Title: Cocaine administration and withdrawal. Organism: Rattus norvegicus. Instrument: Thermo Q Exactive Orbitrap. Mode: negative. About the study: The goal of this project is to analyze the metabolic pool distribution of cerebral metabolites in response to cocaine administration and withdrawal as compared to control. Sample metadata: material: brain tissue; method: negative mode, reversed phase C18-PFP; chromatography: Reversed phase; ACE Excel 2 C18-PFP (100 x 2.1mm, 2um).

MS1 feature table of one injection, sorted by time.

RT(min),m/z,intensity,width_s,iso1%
5.66,584.0,5.7e4,2,28
5.67,478.3,9.0e5,2,26
5.67,363.2,3.1e5,2,23
5.67,275.3,1.7e5,2,22
5.67,295.3,1.2e5,2,31
5.67,257.3,9.4e4,2,23
5.67,219.2,6.8e4,3,24
5.67,561.7,6.3e4,2,33
5.67,956.8,5.6e4,1,-
5.67,289.2,5.3e4,2,17
5.67,392.6,6.4e4,3,21
5.67,835.6,5.4e4,6,56
5.68,567.9,3.3e5,3,29
5.68,297.4,4.8e5,2,22
5.68,568.1,3.5e5,2,28
5.68,554.0,3.3e5,3,26
5.68,452.3,2.9e5,2,28
5.71,580.1,1.1e5,3,42
5.71,594.0,1.1e5,3,32
5.71,688.5,8.1e4,7,58
5.74,297.3,8.2e5,2,21
5.74,979.4,1.1e5,2,50
5.74,956.4,7.6e4,2,-
5.74,478.3,4.8e6,2,26
5.74,957.1,7.3e5,2,43
5.76,618.0,3.3e5,2,35
5.76,604.1,2.5e5,2,35
5.76,695.3,2.1e5,2,46
5.76,561.9,1.3e5,3,-
5.76,796.1,8.7e4,8,-
5.78,875.7,6.8e4,5,-
5.78,594.0,7.3e5,2,23
5.78,580.1,5.3e5,2,36
5.78,685.7,8.1e4,3,28
5.78,602.0,5.6e4,2,50
5.79,389.2,1.8e6,2,25
5.79,283.3,9.1e5,2,25
5.79,301.3,6.4e5,2,20
5.79,375.1,2.0e5,2,20
5.79,315.2,1.9e5,2,29
